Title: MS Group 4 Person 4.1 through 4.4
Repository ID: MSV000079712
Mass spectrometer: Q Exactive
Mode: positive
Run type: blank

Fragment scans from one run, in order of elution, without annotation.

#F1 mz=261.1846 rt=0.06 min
INTENSE [>25%]: m/z 261.1845
MODERATE [5-25%]: m/z 149.0233	205.1253
FAINT [<5%]: m/z 108.8706	116.0539	163.1132

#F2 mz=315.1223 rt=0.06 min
INTENSE [>25%]: m/z 149.0596
MODERATE [5-25%]: m/z 105.0350	150.0632

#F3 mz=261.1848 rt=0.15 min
INTENSE [>25%]: m/z 261.1846
MODERATE [5-25%]: m/z 149.0253	205.1252
FAINT [<5%]: m/z 87.0453	116.0539	133.0895	140.8545	205.1076	206.1282

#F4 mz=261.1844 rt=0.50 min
INTENSE [>25%]: m/z 149.0233	261.1847
MODERATE [5-25%]: m/z 205.1223
FAINT [<5%]: m/z 108.9057	116.0548	163.1130	170.1501	245.1575

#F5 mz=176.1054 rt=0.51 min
INTENSE [>25%]: m/z 118.0864	119.0492	125.0026	128.9508	135.9453	146.9612	153.9557	172.9523
MODERATE [5-25%]: m/z 88.9698	90.9482	97.0090	106.9933	107.9519	113.9652	114.9727	125.9625	131.9742	158.9633

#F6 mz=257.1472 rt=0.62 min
INTENSE [>25%]: m/z 140.0681
MODERATE [5-25%]: m/z 197.8940	215.9044	253.8847	257.1511

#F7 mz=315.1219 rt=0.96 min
INTENSE [>25%]: m/z 149.0596
MODERATE [5-25%]: m/z 105.0349	150.0635

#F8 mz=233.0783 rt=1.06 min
INTENSE [>25%]: m/z 99.9876	233.0818
MODERATE [5-25%]: m/z 84.9609	88.0229	113.9642	116.1403	117.9985	118.0872	131.9754	166.9825	169.0420	176.9402	188.9755	206.9811	210.9523	211.9275
FAINT [<5%]: m/z 121.8536

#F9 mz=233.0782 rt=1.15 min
INTENSE [>25%]: m/z 84.9609	233.0818
MODERATE [5-25%]: m/z 88.0228	99.0454	99.9882	113.9645	117.9986	118.0873	152.0120	166.9833	176.9406	188.9710	193.9326	204.9352	206.9815	229.9956
FAINT [<5%]: m/z 94.0349

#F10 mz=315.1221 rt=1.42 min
INTENSE [>25%]: m/z 149.0597
MODERATE [5-25%]: m/z 105.0350	150.0651

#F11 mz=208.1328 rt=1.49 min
INTENSE [>25%]: m/z 84.9610	149.0616	184.9692	203.9384	208.1363
MODERATE [5-25%]: m/z 86.0613	107.0866	109.0661	121.0662	123.0817	133.1027	149.0974	150.0649	151.0403	174.9874	177.0572	185.9303	192.1044

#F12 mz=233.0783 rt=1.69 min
INTENSE [>25%]: m/z 99.9884	233.0780
MODERATE [5-25%]: m/z 84.9610	88.0228	113.9648	117.9992	118.0868	136.0090	166.9827	168.9982	169.0421	202.8774	206.9821	228.9644
FAINT [<5%]: m/z 75.0981

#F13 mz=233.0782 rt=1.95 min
INTENSE [>25%]: m/z 99.9883	233.0818
MODERATE [5-25%]: m/z 84.9608	88.0224	113.9645	117.9992	118.0874	131.9760	166.9839	188.9703	193.9331	206.9807	211.9438

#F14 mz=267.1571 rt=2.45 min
INTENSE [>25%]: m/z 267.1606
MODERATE [5-25%]: m/z 89.0608	95.0867	119.0869	125.0611	136.0631	153.0923	179.1101	191.1096	209.1195	212.1793	216.8939	220.9086	244.8871	245.0729	249.1507

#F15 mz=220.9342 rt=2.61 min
INTENSE [>25%]: m/z 90.9771	119.0493	175.0281	178.1226
MODERATE [5-25%]: m/z 135.0454	161.0968	163.0388	163.0775	174.9862	193.0415	198.0044	198.0216
FAINT [<5%]: m/z 91.0554	165.8972

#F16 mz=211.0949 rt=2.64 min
INTENSE [>25%]: m/z 91.0546	105.0350	149.0596
MODERATE [5-25%]: m/z 95.0869	99.0453	120.0824	150.0644	181.1031	211.0968
FAINT [<5%]: m/z 151.0406

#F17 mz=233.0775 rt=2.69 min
INTENSE [>25%]: m/z 99.9874	117.9979	233.0773
MODERATE [5-25%]: m/z 88.0228	118.0871	176.9392	188.9696	206.9810
FAINT [<5%]: m/z 76.9721	95.0504	193.9318	211.9851	217.1982	224.8539

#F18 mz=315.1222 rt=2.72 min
INTENSE [>25%]: m/z 149.0596
MODERATE [5-25%]: m/z 105.0350	150.0627

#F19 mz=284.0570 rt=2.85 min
INTENSE [>25%]: m/z 261.0416
MODERATE [5-25%]: m/z 89.0602	133.0876	187.0075	239.1527	243.0352	262.0493	279.0562
FAINT [<5%]: m/z 225.0234

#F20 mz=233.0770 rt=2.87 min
INTENSE [>25%]: m/z 99.9875	233.0768
MODERATE [5-25%]: m/z 88.0225	117.9990	118.0873	136.0092	188.9705	206.9808
FAINT [<5%]: m/z 84.9609	113.9647	146.9416	211.9863

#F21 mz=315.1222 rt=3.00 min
INTENSE [>25%]: m/z 149.0616
MODERATE [5-25%]: m/z 105.0337	150.0627
FAINT [<5%]: m/z 293.0782

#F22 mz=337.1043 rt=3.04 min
INTENSE [>25%]: m/z 337.1041
MODERATE [5-25%]: m/z 149.0727
FAINT [<5%]: m/z 116.7836	268.6499

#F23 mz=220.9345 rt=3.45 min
INTENSE [>25%]: m/z 90.9771	119.0494	178.1254
MODERATE [5-25%]: m/z 91.0554	135.0447	163.0414	163.0769
FAINT [<5%]: m/z 198.0034	198.9801

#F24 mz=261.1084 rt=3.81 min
INTENSE [>25%]: m/z 90.9771	149.0251	261.1122
MODERATE [5-25%]: m/z 118.0878	214.2197	237.9110

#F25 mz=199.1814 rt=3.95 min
INTENSE [>25%]: m/z 100.0760	128.9508	135.9453	146.9612	153.9558	158.9635	199.1806
MODERATE [5-25%]: m/z 83.0868	88.9689	95.0502	107.9517	114.9728	125.0027	125.9609	140.0483	158.0048	158.1562	176.9741

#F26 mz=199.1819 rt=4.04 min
INTENSE [>25%]: m/z 100.0761	128.9508	135.9454	146.9612	153.9579	158.1539	158.9635	199.1806
MODERATE [5-25%]: m/z 83.0869	88.9698	107.9519	114.9729	125.0026	125.9612	140.0467	158.0052	176.9745	177.9592

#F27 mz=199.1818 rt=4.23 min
INTENSE [>25%]: m/z 100.0761	128.9508	135.9452	146.9613	153.9558	158.9613	199.1804
MODERATE [5-25%]: m/z 81.0712	83.0869	88.9699	106.9933	107.9518	114.9729	125.0041	125.9611	140.0466	176.0155	176.9744

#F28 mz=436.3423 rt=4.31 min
INTENSE [>25%]: m/z 149.0232
MODERATE [5-25%]: m/z 150.0285	167.0359
FAINT [<5%]: m/z 304.0922	338.2046

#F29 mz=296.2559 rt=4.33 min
INTENSE [>25%]: m/z 296.2558
MODERATE [5-25%]: m/z 232.9282	250.9429
FAINT [<5%]: m/z 81.0710	84.9610	87.0452	89.0608	90.9780	95.0865	107.0503	107.0874	111.9864	133.0666	135.0818	204.9349

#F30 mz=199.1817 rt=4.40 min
INTENSE [>25%]: m/z 100.0760	128.9508	135.9453	146.9612	158.9635	199.1809
MODERATE [5-25%]: m/z 81.0711	83.0868	88.9698	95.0869	107.9518	114.0565	114.9730	125.0042	125.9627	140.0467	153.9579	176.9743

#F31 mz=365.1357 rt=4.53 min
INTENSE [>25%]: m/z 365.1347
MODERATE [5-25%]: m/z 90.9778	93.8953	286.9438	313.9907

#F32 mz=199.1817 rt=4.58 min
INTENSE [>25%]: m/z 100.0760	128.9524	135.9470	146.9611	153.9561	158.9636	199.1807
MODERATE [5-25%]: m/z 81.0711	83.0869	88.9697	95.0505	107.9511	114.0566	114.9726	125.0040	125.9627	140.0466	176.9742

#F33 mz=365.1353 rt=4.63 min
INTENSE [>25%]: m/z 365.1345
MODERATE [5-25%]: m/z 79.1069	90.9778	119.8855	206.9301
FAINT [<5%]: m/z 84.0619

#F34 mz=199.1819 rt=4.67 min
INTENSE [>25%]: m/z 100.0771	128.9508	135.9454	146.9612	158.9614	199.1805
MODERATE [5-25%]: m/z 83.0869	88.9690	95.0502	95.0868	107.9520	114.0560	114.9723	125.0025	125.9627	140.0486	153.9561	176.9744

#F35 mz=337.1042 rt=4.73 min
INTENSE [>25%]: m/z 337.1039
FAINT [<5%]: m/z 82.8808	83.0425	95.0869	149.0724	296.1540

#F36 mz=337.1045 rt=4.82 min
INTENSE [>25%]: m/z 337.1039
FAINT [<5%]: m/z 85.1027	103.9819	129.8862	149.0727	296.1534

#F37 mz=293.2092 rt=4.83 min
INTENSE [>25%]: m/z 90.9771	158.9642	293.2136
MODERATE [5-25%]: m/z 81.0711	85.0294	95.0868	119.0869	121.1026	221.1203	249.0820	272.0996
FAINT [<5%]: m/z 163.1136	275.2043

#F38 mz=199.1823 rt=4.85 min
INTENSE [>25%]: m/z 100.0772	128.9508	135.9454	146.9612	153.9558	158.9637	199.1836
MODERATE [5-25%]: m/z 81.0708	83.0868	88.9699	95.0867	97.1025	107.0871	111.1183	114.9730	140.0486	155.9757	176.9748

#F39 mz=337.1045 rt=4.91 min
INTENSE [>25%]: m/z 337.1039
MODERATE [5-25%]: m/z 303.2368
FAINT [<5%]: m/z 149.0722	257.2309	273.1886

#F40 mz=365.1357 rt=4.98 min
INTENSE [>25%]: m/z 90.9778	217.1628	226.7491	248.2492	319.2294

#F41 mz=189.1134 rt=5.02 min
INTENSE [>25%]: m/z 107.0606	148.0887	149.0232	167.9794	189.1157
MODERATE [5-25%]: m/z 105.9643	119.0872	133.1024	139.9830	167.9644
FAINT [<5%]: m/z 108.0649	116.9670	135.0817	147.1179	166.9829	171.1179

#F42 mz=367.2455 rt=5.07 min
INTENSE [>25%]: m/z 321.2403	367.2443
MODERATE [5-25%]: m/z 81.0709	301.1810	327.1998	328.2003
FAINT [<5%]: m/z 94.9631	95.0867	129.0434	140.0702	263.8253	322.2464

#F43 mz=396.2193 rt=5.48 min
INTENSE [>25%]: m/z 335.1663	337.1819	338.1846	355.1924
MODERATE [5-25%]: m/z 121.0648	309.1507	327.1615	333.1502	336.1760	353.1762	356.1956	373.1978
FAINT [<5%]: m/z 89.0602	189.0053	271.1536	378.2094

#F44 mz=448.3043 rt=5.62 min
INTENSE [>25%]: m/z 145.0647	201.1271	319.1533	375.2161
MODERATE [5-25%]: m/z 202.1304	257.1898	273.1480	283.1328	301.1431	320.1572	329.2099	376.2195
FAINT [<5%]: m/z 145.0879	203.1458	274.1508	302.1465	357.2055

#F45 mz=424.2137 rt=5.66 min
INTENSE [>25%]: m/z 335.1663	337.1819	338.1849	355.1926
MODERATE [5-25%]: m/z 333.1505	336.1679	353.1768	356.1956
FAINT [<5%]: m/z 339.1865	378.2082

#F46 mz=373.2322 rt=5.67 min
INTENSE [>25%]: m/z 90.9771	327.2265	328.2299
MODERATE [5-25%]: m/z 373.2333
FAINT [<5%]: m/z 327.1906	329.2487

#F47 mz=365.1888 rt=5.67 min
INTENSE [>25%]: m/z 281.1197	299.1293	301.1455	319.1560
MODERATE [5-25%]: m/z 98.9855	173.0130	174.9897	189.0085	279.1033	283.1362	297.1187	302.1493	303.1462	320.1592	321.1573	324.1622	337.1723	342.1784

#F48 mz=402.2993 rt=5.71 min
INTENSE [>25%]: m/z 133.0647	273.1480	329.2105
MODERATE [5-25%]: m/z 129.0182	134.0682	141.0909	171.1402	189.1272	245.1894	274.1515	330.2140
FAINT [<5%]: m/z 190.1307

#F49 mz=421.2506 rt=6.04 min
INTENSE [>25%]: m/z 357.2082	358.2110	375.2184
MODERATE [5-25%]: m/z 174.9900	177.0060	189.0056	335.1659	336.1697	337.1818	338.1855	339.1967	341.1979	353.1760	355.1923	356.2033	359.2096	376.2212	377.2215

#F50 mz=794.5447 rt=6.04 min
INTENSE [>25%]: m/z 85.0776	89.0613	133.0879	309.2847
MODERATE [5-25%]: m/z 81.0713	83.0870	87.0456	95.0872	97.1028	109.1029	117.0927	121.1026	131.0835	177.1150	311.2992	521.4639	523.4827
FAINT [<5%]: m/z 85.1025

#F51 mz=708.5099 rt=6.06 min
INTENSE [>25%]: m/z 383.1402	439.2028	495.2650	496.2688	551.3279	607.3903	608.3940	663.4530	664.4562
MODERATE [5-25%]: m/z 327.0773	384.1435	440.2058	552.3311	665.4614
FAINT [<5%]: m/z 89.0602	609.3966

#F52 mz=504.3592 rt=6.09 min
INTENSE [>25%]: m/z 235.0516	291.1137	347.1765	348.1791	403.2388
MODERATE [5-25%]: m/z 85.0771	87.0930	89.0609	95.0868	128.0835	292.1209	404.2496	459.3105	460.3141	504.3666
FAINT [<5%]: m/z 178.9961	292.7513	325.8601

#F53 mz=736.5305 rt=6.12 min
INTENSE [>25%]: m/z 87.0455	89.0602	133.0860	208.8896	309.2780	495.2749
MODERATE [5-25%]: m/z 75.1008	83.0866	95.0869	115.0767	117.0923	177.1132	226.9028	242.8809	310.2862	311.2970	371.2340	663.4633

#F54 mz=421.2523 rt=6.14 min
INTENSE [>25%]: m/z 357.2081	358.2113	375.2184
MODERATE [5-25%]: m/z 147.1187	173.0134	174.9903	177.0079	189.0055	203.0241	335.1727	337.1823	339.1973	353.1849	355.1920	356.2023	359.2090	376.2218	377.2200

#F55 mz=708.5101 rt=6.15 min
INTENSE [>25%]: m/z 383.1401	439.2028	495.2652	496.2686	551.3277	607.3904	663.4526
MODERATE [5-25%]: m/z 327.0776	384.1435	440.2061	497.2718	552.3311	608.3937	664.4560
FAINT [<5%]: m/z 609.3965

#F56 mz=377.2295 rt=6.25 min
INTENSE [>25%]: m/z 156.1382
MODERATE [5-25%]: m/z 98.9855	100.0772	151.0979	157.1435	337.1876
FAINT [<5%]: m/z 89.0611	95.0866	97.1022	355.1964

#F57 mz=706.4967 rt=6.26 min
INTENSE [>25%]: m/z 89.0603	133.0859	309.2782	439.2024	495.2653	551.3277	607.3906	663.4526
MODERATE [5-25%]: m/z 87.0453	115.0766	117.0925	177.1138	383.1408	440.2151	496.2675	552.3266	608.4028	664.4700

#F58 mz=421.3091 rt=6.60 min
INTENSE [>25%]: m/z 421.3097
MODERATE [5-25%]: m/z 309.1841	365.2471	366.2496
FAINT [<5%]: m/z 89.0609	310.1918

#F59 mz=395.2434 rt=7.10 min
INTENSE [>25%]: m/z 349.2336	395.2397
MODERATE [5-25%]: m/z 331.1806	349.1942
FAINT [<5%]: m/z 83.0868	85.0773	109.1022	110.0723	120.0434	158.9977	173.0126	174.9919	177.0068	189.0079	206.1214	277.9361	288.0612	303.2336

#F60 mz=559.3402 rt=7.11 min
INTENSE [>25%]: m/z 222.9644	279.0270
MODERATE [5-25%]: m/z 95.0506	127.0228	128.9228	149.0981	204.9574	223.9711	280.0298	281.0282	335.0893
FAINT [<5%]: m/z 183.0843	222.9442	224.9643	336.0938

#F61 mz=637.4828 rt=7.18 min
INTENSE [>25%]: m/z 233.1896	295.1698	310.3103	563.4096	619.4717	620.4742
MODERATE [5-25%]: m/z 89.0612	177.1301	191.1089	219.1046	237.1155	273.1899	309.2841	349.2163	395.2289	405.3045	433.2733	564.4233

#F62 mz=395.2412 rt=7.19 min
INTENSE [>25%]: m/z 349.2409	395.2399
MODERATE [5-25%]: m/z 303.2333	349.1949	350.2411
FAINT [<5%]: m/z 89.0610	103.1152	104.0626	110.0725	112.0248	174.9923	189.0075	191.0260	206.2382	331.1803	332.1863	333.1771

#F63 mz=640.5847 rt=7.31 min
INTENSE [>25%]: m/z 283.2627
MODERATE [5-25%]: m/z 255.2323	283.2337	284.2670	311.2997	640.5864

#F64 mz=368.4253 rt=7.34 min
INTENSE [>25%]: m/z 368.4249
MODERATE [5-25%]: m/z 85.0766
FAINT [<5%]: m/z 81.0710	86.1031	90.9779	105.0244	111.0929	112.0876	127.0405	129.8909	130.1143	194.1345	202.8856	244.7667	262.9823	327.2320

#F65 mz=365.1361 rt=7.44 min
INTENSE [>25%]: m/z 365.1350
MODERATE [5-25%]: m/z 90.9778	110.0720	184.8900
FAINT [<5%]: m/z 87.0927	88.0370	112.0884	125.9820	126.0429	127.8936	129.0717	130.0190	163.0986	319.2272

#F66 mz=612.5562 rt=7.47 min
INTENSE [>25%]: m/z 255.2312	283.2626	284.2661	612.5522
MODERATE [5-25%]: m/z 89.0607	256.2396	283.2339

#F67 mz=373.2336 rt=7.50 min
INTENSE [>25%]: m/z 90.9771	327.2265	328.2299	373.2354
MODERATE [5-25%]: m/z 327.1928
FAINT [<5%]: m/z 80.9493

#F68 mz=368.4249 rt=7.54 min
INTENSE [>25%]: m/z 368.4247
MODERATE [5-25%]: m/z 85.0765
FAINT [<5%]: m/z 90.9782	107.9680	112.0892	158.9646	183.1062	210.8974	233.0802	324.3289	327.2340	346.8813

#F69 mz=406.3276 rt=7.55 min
INTENSE [>25%]: m/z 360.3240	406.3292
MODERATE [5-25%]: m/z 81.0197	85.0771	94.0272	117.9936	135.0043	184.8916	221.1774	258.0340	310.0530	361.3335
FAINT [<5%]: m/z 109.1027	111.8914

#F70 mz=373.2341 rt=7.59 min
INTENSE [>25%]: m/z 90.9771	327.2269
MODERATE [5-25%]: m/z 327.1929	328.2299	373.2372
FAINT [<5%]: m/z 328.2010

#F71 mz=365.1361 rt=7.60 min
INTENSE [>25%]: m/z 365.1360
MODERATE [5-25%]: m/z 110.0723	184.8896
FAINT [<5%]: m/z 109.9228	147.8618	243.1025	303.2363	308.2544	319.2280	325.2168

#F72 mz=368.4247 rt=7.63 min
INTENSE [>25%]: m/z 368.4247
MODERATE [5-25%]: m/z 85.0765
FAINT [<5%]: m/z 87.0925	90.9779	107.9680	112.0882	140.1790	158.9652	231.1992	276.7106	327.1978	327.2332	329.2101	346.8826

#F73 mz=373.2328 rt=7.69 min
INTENSE [>25%]: m/z 90.9771	327.2266
MODERATE [5-25%]: m/z 327.1928	328.2302	373.2363

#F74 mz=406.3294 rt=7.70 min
INTENSE [>25%]: m/z 360.3226	361.3328	406.3278
MODERATE [5-25%]: m/z 80.9014	80.9491	81.0197	81.0710	135.0044	151.0992	184.8919	250.1803	389.3175
